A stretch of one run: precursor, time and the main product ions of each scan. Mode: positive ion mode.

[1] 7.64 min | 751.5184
strong (>30%): 751.518
weak (<5%): 750.454 750.960

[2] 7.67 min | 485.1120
strong (>30%): 485.112
weak (<5%): 90.976

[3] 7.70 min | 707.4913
strong (>30%): 707.490
weak (<5%): 705.417

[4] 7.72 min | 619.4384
strong (>30%): 619.439
medium (5-30%): 540.005
weak (<5%): 477.987 558.019 393.969 475.992 413.978 455.987 415.972 331.953

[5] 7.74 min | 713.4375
strong (>30%): 713.434
medium (5-30%): 711.466 158.965 128.957

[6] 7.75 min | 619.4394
strong (>30%): 619.439
medium (5-30%): 540.006 477.990
weak (<5%): 558.015 475.996 393.971 455.986 413.977 331.955 415.974 289.943 351.960 541.009 353.955 269.939 287.948 457.983 125.991 373.965 291.938 478.978 352.945 311.947 371.965 416.954 290.925

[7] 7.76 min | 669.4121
strong (>30%): 669.413
medium (5-30%): 200.951
weak (<5%): 226.950 666.398 216.922 667.433 667.395

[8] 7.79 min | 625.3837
strong (>30%): 622.029 625.385
medium (5-30%): 623.031 540.006
weak (<5%): 477.987 558.018 393.971 475.992 413.976 455.989 415.973 541.005 331.955 289.943 351.963 457.983 290.928 287.949

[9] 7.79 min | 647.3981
strong (>30%): 647.396
medium (5-30%): 581.359 128.950 644.003
weak (<5%): 226.952

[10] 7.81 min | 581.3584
strong (>30%): 581.359
weak (<5%): 307.263 133.084 200.949

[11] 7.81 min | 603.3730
strong (>30%): 603.372
weak (<5%): 200.954 128.953 216.928 307.254 537.349

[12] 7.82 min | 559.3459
strong (>30%): 559.345
weak (<5%): 307.265 226.954 133.085 158.965 89.061 90.976

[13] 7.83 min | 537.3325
strong (>30%): 537.332
weak (<5%): 307.265 200.952 308.273 534.398

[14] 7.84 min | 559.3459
strong (>30%): 559.345
weak (<5%): 158.963 307.262 177.109

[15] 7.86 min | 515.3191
strong (>30%): 515.319
weak (<5%): 307.265 95.083 463.249

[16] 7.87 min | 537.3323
strong (>30%): 537.332
medium (5-30%): 200.952 471.294 471.794

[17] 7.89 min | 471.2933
strong (>30%): 471.293
weak (<5%): 200.958

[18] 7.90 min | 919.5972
strong (>30%): 919.596
weak (<5%): 226.952

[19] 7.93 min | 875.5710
strong (>30%): 875.570

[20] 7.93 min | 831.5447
strong (>30%): 831.544

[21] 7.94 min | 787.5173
strong (>30%): 787.518

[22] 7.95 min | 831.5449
strong (>30%): 831.544
weak (<5%): 226.951 90.977 352.907 216.923 420.890 829.520

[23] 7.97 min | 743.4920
strong (>30%): 743.491
weak (<5%): 200.952

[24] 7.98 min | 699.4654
strong (>30%): 699.465

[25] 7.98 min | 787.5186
strong (>30%): 787.520
weak (<5%): 226.951 310.926 378.911 784.988 783.532 264.929

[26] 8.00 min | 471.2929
strong (>30%): 471.295
medium (5-30%): 128.955 80.949

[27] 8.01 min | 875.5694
strong (>30%): 875.569

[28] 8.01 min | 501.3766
strong (>30%): 501.374
medium (5-30%): 158.964 90.976
weak (<5%): 128.951

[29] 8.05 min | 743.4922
strong (>30%): 743.492
weak (<5%): 200.953

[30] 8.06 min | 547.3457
strong (>30%): 547.344
weak (<5%): 283.264 216.921 545.402 90.977 307.267 226.949

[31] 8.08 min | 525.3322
strong (>30%): 525.332 523.361
weak (<5%): 283.262 522.600

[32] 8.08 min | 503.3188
strong (>30%): 503.319
weak (<5%): 283.262 284.265 501.371

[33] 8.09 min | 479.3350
strong (>30%): 479.333 283.262
medium (5-30%): 158.966 284.270 90.978

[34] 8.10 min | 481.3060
strong (>30%): 481.305
weak (<5%): 283.264 479.335 479.222

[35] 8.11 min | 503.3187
strong (>30%): 503.317
medium (5-30%): 283.266 128.953 501.373
weak (<5%): 500.292

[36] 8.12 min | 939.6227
strong (>30%): 939.623
weak (<5%): 226.951 462.884 336.919 283.271 216.923 200.947

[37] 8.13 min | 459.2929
strong (>30%): 459.294
medium (5-30%): 457.349 283.263 457.245

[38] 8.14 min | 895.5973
strong (>30%): 895.596
weak (<5%): 226.952 200.950 283.261 352.907

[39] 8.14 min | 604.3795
strong (>30%): 604.379
medium (5-30%): 200.951
weak (<5%): 309.278 128.952 216.921 208.890

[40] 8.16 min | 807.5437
strong (>30%): 807.544

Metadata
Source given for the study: Marine Sediment
MS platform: impact
Material: marine reef sediment
Extract: 50% methanol
Method: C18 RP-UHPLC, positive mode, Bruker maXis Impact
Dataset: SEED Sediment Samples Dec 2018
Keywords: Marine Sediment, Reef, Soil
